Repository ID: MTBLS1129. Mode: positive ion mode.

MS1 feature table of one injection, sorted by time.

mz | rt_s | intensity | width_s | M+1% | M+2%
206.103 | 34 | 4.2e3 | 2 | - | -
562.007 | 34 | 3.5e3 | 2 | - | -
270.003 | 34 | 3.0e3 | 2 | - | -
102.055 | 34 | 4.9e3 | 3 | - | -
234.012 | 35 | 1.7e4 | 2 | - | -
87.026 | 35 | 1.2e4 | 2 | - | -
96.045 | 35 | 5.2e3 | 2 | - | -
435.029 | 35 | 5.1e3 | 2 | - | -
286.148 | 35 | 3.8e3 | 3 | - | -
422.014 | 35 | 7.1e3 | 2 | - | -
370.946 | 35 | 2.7e3 | 3 | - | -
295.064 | 35 | 1.1e4 | 3 | - | -
199.106 | 35 | 1.1e4 | 3 | - | -
308.064 | 35 | 5.2e3 | 2 | - | -
298.508 | 35 | 4.5e3 | 2 | - | -
181.097 | 35 | 2.8e3 | 2 | - | -
378.081 | 36 | 4.8e3 | 3 | - | -
460.084 | 36 | 4.8e3 | 2 | - | -
216.020 | 36 | 4.6e3 | 2 | - | -
340.014 | 36 | 4.2e3 | 2 | - | -
401.061 | 36 | 3.9e3 | 3 | - | -
375.020 | 36 | 3.8e3 | 2 | - | -
177.026 | 36 | 3.6e3 | 2 | - | -
208.974 | 36 | 3.5e3 | 3 | - | -
236.970 | 36 | 1.0e4 | 2 | - | -
120.019 | 36 | 9.2e3 | 3 | - | -
156.019 | 36 | 9.0e3 | 2 | 16 | -
108.513 | 36 | 8.0e3 | 3 | - | -
292.000 | 36 | 6.1e3 | 2 | - | -
94.039 | 36 | 6.0e3 | 3 | - | -
341.057 | 36 | 5.7e3 | 2 | - | -
206.021 | 36 | 4.9e3 | 3 | - | -
317.536 | 36 | 3.7e3 | 2 | - | -
347.007 | 36 | 3.1e3 | 3 | - | -
253.972 | 36 | 3.0e3 | 2 | - | -
237.989 | 36 | 1.9e4 | 3 | - | -
117.520 | 36 | 9.1e3 | 3 | - | -
239.009 | 36 | 7.1e3 | 3 | - | -
88.000 | 36 | 4.2e3 | 3 | - | -
290.977 | 36 | 3.9e3 | 3 | - | -
207.019 | 36 | 3.5e3 | 3 | - | -
255.997 | 36 | 3.0e3 | 2 | - | -
350.958 | 36 | 2.9e3 | 3 | - | -
126.523 | 36 | 2.7e3 | 4 | - | -
139.987 | 37 | 4.9e3 | 7 | - | -
196.985 | 37 | 3.8e3 | 4 | - | -
185.041 | 37 | 2.8e3 | 2 | - | -
258.943 | 37 | 2.7e3 | 3 | - | -
134.117 | 38 | 4.1e3 | 17 | - | -
128.950 | 38 | 1.9e4 | 33 | - | -
156.076 | 38 | 5.5e3 | 5 | - | -
154.989 | 38 | 4.7e3 | 6 | - | -
214.917 | 38 | 9.1e3 | 4 | - | -
316.051 | 38 | 3.7e3 | 3 | - | -
203.052 | 39 | 5.5e3 | 7 | - | -
312.110 | 39 | 1.4e4 | 4 | - | -
200.020 | 40 | 2.8e3 | 12 | - | -
276.089 | 40 | 7.7e3 | 4 | 17 | -
265.970 | 40 | 4.1e3 | 2 | - | -
281.020 | 40 | 2.7e3 | 4 | - | -
278.020 | 40 | 1.2e4 | 5 | - | -
125.516 | 40 | 1.1e4 | 5 | - | -
116.511 | 40 | 6.4e3 | 5 | - | -
293.017 | 40 | 5.1e3 | 5 | - | -
134.521 | 40 | 4.3e3 | 5 | - | -
280.050 | 40 | 4.1e3 | 3 | - | -
462.965 | 40 | 2.9e3 | 4 | - | -
473.961 | 40 | 2.8e3 | 3 | - | -
346.125 | 40 | 2.8e3 | 3 | - | -
221.017 | 41 | 1.6e4 | 4 | - | -
273.041 | 41 | 1.2e4 | 3 | - | -
440.990 | 41 | 8.3e3 | 3 | - | -
262.044 | 41 | 7.3e3 | 3 | - | -
306.975 | 41 | 7.3e3 | 5 | - | -
304.047 | 41 | 6.4e3 | 4 | - | -
426.973 | 41 | 4.7e3 | 4 | - | -
375.995 | 41 | 4.3e3 | 3 | - | -
313.016 | 41 | 4.3e3 | 4 | - | -
329.984 | 41 | 3.7e3 | 4 | - | -
475.499 | 41 | 3.5e3 | 3 | 56 | -
607.974 | 41 | 3.5e3 | 3 | 23 | -
387.998 | 41 | 3.4e3 | 3 | - | -
152.019 | 41 | 3.2e3 | 3 | - | -
201.534 | 41 | 3.1e3 | 4 | - | -
270.999 | 41 | 2.9e3 | 5 | - | -
146.520 | 41 | 2.8e3 | 4 | - | -
95.998 | 41 | 2.8e3 | 4 | - | -
419.043 | 41 | 2.7e3 | 2 | - | -
297.038 | 41 | 1.6e4 | 3 | - | -
358.994 | 41 | 1.6e4 | 3 | - | -
221.014 | 41 | 1.5e4 | 4 | 23 | -
389.026 | 41 | 1.4e4 | 3 | 20 | -
495.049 | 41 | 1.3e4 | 3 | 24 | -
273.038 | 41 | 1.3e4 | 5 | - | -
255.006 | 41 | 1.3e4 | 4 | 20 | -
248.030 | 41 | 1.3e4 | 3 | - | -
455.949 | 41 | 1.2e4 | 4 | 16 | -
533.001 | 41 | 1.2e4 | 3 | 20 | -
327.046 | 41 | 1.2e4 | 3 | 22 | 23
494.031 | 41 | 1.2e4 | 2 | - | -
167.996 | 41 | 1.1e4 | 4 | - | -
135.029 | 41 | 9.8e3 | 4 | - | -
252.965 | 41 | 8.1e3 | 3 | - | -
456.082 | 41 | 7.2e3 | 3 | 35 | 22
304.052 | 41 | 7.1e3 | 2 | - | -
345.053 | 41 | 6.3e3 | 3 | - | -
121.991 | 41 | 6.1e3 | 4 | - | -
253.981 | 41 | 6.1e3 | 3 | - | -
517.023 | 41 | 6.0e3 | 3 | - | -
383.025 | 41 | 5.2e3 | 4 | - | -
236.536 | 41 | 5.0e3 | 3 | - | -
403.983 | 41 | 4.9e3 | 4 | 20 | -
548.970 | 41 | 4.8e3 | 3 | - | -
478.940 | 41 | 4.6e3 | 4 | - | -
140.000 | 41 | 4.6e3 | 3 | - | -
433.094 | 41 | 4.5e3 | 3 | 37 | -
163.018 | 41 | 4.3e3 | 4 | - | -
216.035 | 41 | 4.3e3 | 3 | - | -
379.071 | 41 | 4.1e3 | 3 | - | -
607.983 | 41 | 4.0e3 | 3 | 20 | -
464.003 | 41 | 3.9e3 | 2 | 30 | -
384.045 | 41 | 3.4e3 | 3 | - | -
479.080 | 41 | 3.4e3 | 3 | 42 | -
439.975 | 41 | 3.2e3 | 4 | - | -
384.548 | 41 | 3.0e3 | 2 | - | -
322.060 | 41 | 2.9e3 | 3 | - | -
270.027 | 41 | 2.9e3 | 4 | - | -
482.981 | 41 | 2.7e3 | 3 | 40 | -
415.018 | 41 | 2.7e3 | 3 | 48 | -
283.978 | 41 | 2.7e3 | 2 | - | -
338.040 | 41 | 1.9e4 | 3 | - | -
418.001 | 41 | 1.7e4 | 3 | - | -
487.018 | 41 | 1.6e4 | 3 | 16 | -
255.003 | 41 | 1.4e4 | 4 | - | -
348.069 | 41 | 1.2e4 | 4 | - | -
336.001 | 41 | 1.0e4 | 3 | - | -
84.044 | 41 | 9.5e3 | 4 | - | -
350.055 | 41 | 8.8e3 | 3 | 24 | 20
257.063 | 41 | 7.9e3 | 3 | - | -
209.021 | 41 | 7.6e3 | 4 | 12 | -
426.080 | 41 | 7.0e3 | 3 | 36 | -
525.982 | 41 | 6.1e3 | 3 | 23 | -
395.014 | 41 | 5.9e3 | 3 | - | -
315.050 | 41 | 5.8e3 | 3 | - | -
450.072 | 41 | 5.3e3 | 3 | 21 | -
373.049 | 41 | 5.0e3 | 3 | - | -
350.499 | 41 | 4.8e3 | 3 | - | -
91.017 | 41 | 4.1e3 | 5 | - | -
278.556 | 41 | 4.0e3 | 2 | - | -
396.044 | 41 | 3.7e3 | 3 | - | -
190.986 | 41 | 3.6e3 | 4 | - | -
164.025 | 41 | 3.5e3 | 3 | 24 | -
584.994 | 41 | 3.1e3 | 2 | - | -
160.519 | 41 | 3.1e3 | 4 | - | -
339.005 | 41 | 2.9e3 | 2 | 44 | -
250.025 | 42 | 1.9e4 | 6 | - | -
197.003 | 42 | 4.4e3 | 3 | - | -
267.059 | 42 | 3.1e3 | 3 | - | -
360.031 | 42 | 2.9e3 | 3 | - | -
100.024 | 42 | 2.8e3 | 5 | - | -
190.027 | 42 | 2.7e3 | 3 | - | -
198.023 | 42 | 6.3e3 | 5 | - | -
268.033 | 42 | 3.4e3 | 2 | - | -
325.006 | 42 | 3.3e3 | 5 | - | -
291.048 | 42 | 2.9e3 | 4 | - | -
173.028 | 42 | 2.8e3 | 3 | - | -
248.149 | 43 | 1.5e4 | 5 | - | -
296.030 | 43 | 7.6e3 | 6 | - | -
295.032 | 43 | 4.7e3 | 2 | - | -
320.946 | 43 | 4.5e3 | 1 | - | -
203.048 | 44 | 6.0e3 | 3 | - | -
216.086 | 44 | 2.7e3 | 4 | - | -
136.930 | 45 | 9.5e3 | 11 | - | -
139.018 | 45 | 4.7e3 | 10 | - | -
169.041 | 45 | 4.3e3 | 7 | - | -
265.023 | 45 | 4.0e3 | 5 | - | -
182.985 | 45 | 3.5e3 | 6 | - | -
218.980 | 45 | 5.8e3 | 7 | - | -
290.945 | 45 | 4.3e3 | 5 | - | -
182.982 | 45 | 3.1e3 | 3 | - | -
126.990 | 46 | 3.2e3 | 6 | - | -
102.091 | 46 | 2.9e3 | 4 | - | -
231.907 | 46 | 3.0e3 | 9 | - | -
79.018 | 46 | 4.9e3 | 8 | - | -
145.001 | 46 | 3.0e3 | 8 | - | -
307.905 | 46 | 2.8e3 | 6 | - | -
142.976 | 47 | 1.0e4 | 7 | - | -
203.036 | 47 | 6.1e3 | 4 | - | -
154.990 | 47 | 5.8e3 | 11 | - | -
139.987 | 47 | 4.7e3 | 15 | - | -
255.945 | 47 | 4.7e3 | 5 | - | -
187.056 | 47 | 4.0e3 | 8 | - | -
184.001 | 47 | 2.7e3 | 5 | - | -
160.986 | 47 | 9.7e3 | 7 | - | -
162.006 | 47 | 2.9e3 | 8 | - | -
218.148 | 47 | 5.1e3 | 3 | - | -
185.023 | 47 | 3.7e3 | 7 | - | -
176.553 | 47 | 3.2e3 | 6 | - | -
70.012 | 47 | 2.8e3 | 9 | - | -
236.070 | 48 | 1.6e4 | 15 | - | -
206.048 | 48 | 8.0e3 | 5 | 11 | -
167.013 | 48 | 5.1e3 | 7 | - | -
220.023 | 48 | 4.3e3 | 2 | - | -
257.975 | 48 | 3.9e3 | 7 | - | -
307.911 | 48 | 3.0e3 | 6 | - | -
128.019 | 48 | 1.9e4 | 12 | - | -
159.968 | 48 | 9.6e3 | 12 | - | -
118.121 | 48 | 5.4e3 | 7 | - | -
316.053 | 48 | 5.1e3 | 12 | - | -
232.927 | 48 | 3.5e3 | 8 | - | -
151.034 | 48 | 4.6e3 | 8 | - | -
210.018 | 48 | 4.2e3 | 7 | - | -
96.961 | 48 | 3.2e3 | 95 | - | -
113.034 | 49 | 1.8e4 | 6 | - | -
171.535 | 49 | 1.2e4 | 6 | - | -
162.529 | 49 | 8.6e3 | 6 | - | -
313.055 | 49 | 8.1e3 | 7 | - | -
196.987 | 49 | 4.6e3 | 7 | - | -
185.561 | 49 | 2.7e3 | 4 | - | -
346.019 | 49 | 6.0e3 | 5 | - | -
380.996 | 49 | 5.7e3 | 5 | - | -
412.984 | 49 | 3.4e3 | 7 | - | -
192.008 | 49 | 5.1e3 | 6 | - | -
347.040 | 49 | 4.6e3 | 7 | 19 | -
241.121 | 49 | 3.3e3 | 3 | - | -
181.025 | 49 | 2.7e3 | 3 | - | -
229.149 | 49 | 2.7e3 | 3 | - | -
313.050 | 50 | 8.2e3 | 7 | - | -
269.160 | 50 | 1.6e4 | 3 | 17 | -
203.008 | 50 | 7.0e3 | 3 | - | -
268.060 | 51 | 1.1e4 | 4 | - | -
342.061 | 51 | 3.9e3 | 4 | - | -
527.092 | 51 | 3.6e3 | 4 | - | -
683.120 | 51 | 9.8e3 | 3 | - | -
510.102 | 51 | 4.7e3 | 3 | - | -
600.018 | 51 | 3.8e3 | 4 | - | -
225.124 | 51 | 3.3e3 | 6 | - | -
431.125 | 51 | 3.2e3 | 3 | - | -
283.024 | 51 | 1.9e4 | 5 | - | -
499.072 | 51 | 1.4e4 | 3 | 19 | 9
103.053 | 51 | 1.1e4 | 4 | - | -
683.114 | 51 | 1.0e4 | 3 | 32 | -
645.170 | 51 | 7.6e3 | 3 | 29 | -
562.068 | 51 | 7.0e3 | 3 | 27 | -
448.119 | 51 | 6.0e3 | 3 | 31 | 18
417.077 | 51 | 5.6e3 | 3 | - | -
537.019 | 51 | 5.3e3 | 4 | - | -
451.575 | 51 | 5.1e3 | 3 | 42 | -
152.056 | 51 | 4.5e3 | 12 | - | -
542.108 | 51 | 3.3e3 | 3 | - | -
612.133 | 51 | 3.2e3 | 3 | 68 | -
443.585 | 51 | 2.9e3 | 3 | 52 | -
746.110 | 51 | 2.8e3 | 3 | - | -
756.040 | 51 | 2.8e3 | 4 | 46 | 33
620.121 | 51 | 1.5e4 | 3 | 30 | -
582.176 | 51 | 1.3e4 | 3 | 26 | -
220.029 | 51 | 1.1e4 | 4 | - | -
117.056 | 51 | 1.0e4 | 3 | - | -
109.064 | 51 | 9.9e3 | 4 | - | -
77.038 | 51 | 8.6e3 | 4 | - | -
420.077 | 51 | 7.3e3 | 3 | 36 | -
107.049 | 51 | 6.7e3 | 4 | - | -
310.565 | 51 | 5.8e3 | 3 | 32 | -
417.069 | 51 | 5.5e3 | 3 | 25 | -
510.611 | 51 | 4.8e3 | 3 | 69 | -
366.118 | 51 | 4.6e3 | 4 | - | -
423.081 | 51 | 4.5e3 | 4 | 18 | -
566.196 | 51 | 4.1e3 | 3 | 46 | 42
483.083 | 51 | 4.1e3 | 4 | 27 | -
718.085 | 51 | 3.6e3 | 4 | 31 | 29
367.994 | 51 | 3.4e3 | 6 | - | -
542.118 | 51 | 3.2e3 | 3 | 57 | -
431.134 | 51 | 3.2e3 | 3 | - | -
612.631 | 51 | 3.1e3 | 3 | 61 | -
135.067 | 51 | 3.1e3 | 3 | - | -
502.619 | 51 | 2.9e3 | 3 | 69 | -
220.026 | 52 | 1.2e4 | 5 | - | -
485.053 | 52 | 6.6e3 | 4 | - | -
282.006 | 52 | 6.6e3 | 5 | - | -
349.984 | 52 | 7.6e3 | 5 | - | -
261.054 | 52 | 4.1e3 | 4 | - | -
412.090 | 52 | 2.6e3 | 3 | - | -
344.134 | 52 | 1.1e4 | 4 | 14 | -
255.134 | 53 | 3.9e3 | 4 | - | -
225.121 | 53 | 3.3e3 | 2 | - | -
236.073 | 53 | 1.0e4 | 2 | - | -
449.091 | 54 | 3.5e3 | 2 | 28 | -
351.122 | 54 | 1.7e4 | 3 | - | -
324.078 | 54 | 3.5e3 | 3 | - | -
373.106 | 54 | 3.1e3 | 3 | - | -
520.158 | 54 | 2.7e3 | 2 | - | -
482.214 | 54 | 4.1e3 | 2 | - | -
347.147 | 55 | 1.5e4 | 3 | 21 | -
319.154 | 55 | 1.4e4 | 3 | - | -
399.113 | 55 | 1.0e4 | 3 | - | -
454.218 | 55 | 4.5e3 | 3 | 25 | -
232.026 | 55 | 4.1e3 | 2 | - | -
416.260 | 55 | 3.7e3 | 2 | 36 | -
331.169 | 55 | 3.3e3 | 3 | - | -
301.143 | 55 | 1.9e4 | 3 | - | -
470.185 | 55 | 7.7e3 | 3 | 25 | -
405.186 | 55 | 4.5e3 | 2 | - | -
274.097 | 55 | 4.5e3 | 2 | - | -
443.136 | 55 | 3.5e3 | 2 | 37 | -
421.091 | 55 | 3.5e3 | 2 | - | -
176.066 | 55 | 3.0e3 | 3 | - | -
323.124 | 55 | 2.9e3 | 2 | - | -
230.069 | 55 | 2.7e3 | 2 | - | -
344.058 | 55 | 5.9e3 | 3 | - | -
322.076 | 55 | 5.7e3 | 5 | - | -
180.515 | 55 | 3.3e3 | 5 | - | -
491.118 | 55 | 2.8e3 | 4 | - | -
189.523 | 55 | 2.7e3 | 5 | - | -
173.028 | 56 | 5.1e3 | 3 | 20 | -
360.024 | 56 | 3.9e3 | 7 | - | -
272.956 | 56 | 4.6e3 | 3 | - | -
112.978 | 56 | 3.3e3 | 4 | - | -
255.945 | 57 | 4.2e3 | 8 | - | -
139.017 | 57 | 3.9e3 | 6 | - | -
225.124 | 57 | 3.4e3 | 4 | - | -
241.979 | 57 | 2.9e3 | 2 | - | -
160.986 | 57 | 7.8e3 | 3 | - | -
273.955 | 57 | 7.3e3 | 3 | - | -
225.121 | 57 | 4.1e3 | 2 | - | -
266.037 | 57 | 3.7e3 | 2 | - | -
257.975 | 57 | 3.5e3 | 3 | - | -
126.991 | 57 | 3.1e3 | 6 | - | -
185.023 | 57 | 2.8e3 | 5 | - | -
118.122 | 57 | 2.7e3 | 2 | - | -
255.942 | 57 | 4.3e3 | 2 | - | -
174.148 | 58 | 3.9e3 | 3 | - | -
232.026 | 59 | 6.5e3 | 6 | - | -
309.041 | 59 | 4.2e3 | 3 | - | -
267.056 | 59 | 4.1e3 | 3 | - | -
364.138 | 59 | 1.8e4 | 4 | 14 | -
200.077 | 59 | 1.4e4 | 5 | 24 | 16
317.115 | 59 | 1.3e4 | 4 | - | -
451.211 | 59 | 7.8e3 | 3 | 39 | -
383.133 | 59 | 6.5e3 | 4 | 26 | -
447.206 | 59 | 5.7e3 | 3 | - | -
500.210 | 59 | 5.2e3 | 4 | - | -
586.161 | 59 | 4.7e3 | 4 | - | -
454.709 | 59 | 4.4e3 | 3 | - | -
473.190 | 59 | 4.0e3 | 4 | 48 | -
538.731 | 59 | 3.5e3 | 3 | 73 | -
378.174 | 59 | 3.3e3 | 2 | - | -
462.197 | 59 | 1.7e4 | 4 | 49 | -
331.171 | 59 | 1.4e4 | 4 | 26 | -
488.194 | 59 | 1.3e4 | 4 | 21 | -
385.664 | 59 | 1.3e4 | 4 | 30 | -
623.257 | 59 | 1.3e4 | 4 | 23 | 15
301.645 | 59 | 1.1e4 | 3 | - | -
516.192 | 59 | 1.0e4 | 4 | 24 | -
268.020 | 59 | 9.6e3 | 5 | - | -
568.151 | 59 | 8.4e3 | 4 | 21 | -
470.686 | 59 | 8.1e3 | 4 | 14 | -
601.279 | 59 | 7.8e3 | 4 | - | -
320.116 | 59 | 7.4e3 | 2 | 36 | -
323.125 | 59 | 7.3e3 | 4 | - | -
303.178 | 59 | 7.3e3 | 4 | 29 | -
342.168 | 59 | 6.9e3 | 4 | - | -
286.026 | 59 | 6.8e3 | 3 | - | -
478.171 | 59 | 6.6e3 | 3 | 41 | -
590.132 | 59 | 6.3e3 | 4 | 22 | -
329.123 | 59 | 6.2e3 | 4 | 32 | -
607.285 | 59 | 6.2e3 | 3 | 36 | 14
154.083 | 59 | 6.0e3 | 4 | - | -
448.206 | 59 | 5.9e3 | 3 | 20 | -
403.105 | 59 | 5.8e3 | 5 | - | -
585.299 | 59 | 5.8e3 | 3 | 42 | -
285.165 | 59 | 5.7e3 | 4 | - | -
454.714 | 59 | 5.6e3 | 4 | - | -
546.724 | 59 | 5.0e3 | 4 | 60 | -
770.317 | 59 | 4.8e3 | 4 | 32 | -
538.739 | 59 | 3.7e3 | 4 | - | -
620.253 | 59 | 3.6e3 | 3 | 64 | -
518.217 | 59 | 3.3e3 | 3 | 43 | -
432.452 | 59 | 3.3e3 | 2 | - | -
617.254 | 59 | 3.2e3 | 3 | 30 | -
386.676 | 59 | 3.2e3 | 4 | - | -
393.649 | 59 | 3.1e3 | 3 | 33 | -
465.207 | 59 | 3.1e3 | 3 | 60 | -
606.101 | 59 | 3.0e3 | 4 | - | -
436.229 | 59 | 2.8e3 | 4 | - | -
538.168 | 59 | 2.8e3 | 4 | - | -
437.062 | 59 | 2.8e3 | 4 | - | -
639.230 | 59 | 2.7e3 | 3 | - | -
603.307 | 59 | 2.7e3 | 4 | - | -
234.062 | 60 | 1.5e4 | 5 | - | -
421.091 | 60 | 8.7e3 | 4 | 14 | 9
293.154 | 60 | 6.5e3 | 4 | 37 | -
176.065 | 60 | 5.1e3 | 4 | - | -
394.668 | 60 | 4.1e3 | 4 | 30 | -
737.192 | 60 | 4.1e3 | 3 | - | -
476.201 | 60 | 4.1e3 | 4 | - | -
312.130 | 60 | 4.0e3 | 2 | 44 | -
532.159 | 60 | 3.9e3 | 4 | - | -
321.138 | 60 | 3.8e3 | 2 | - | -
443.227 | 60 | 3.8e3 | 3 | - | -
438.241 | 60 | 3.7e3 | 4 | - | -
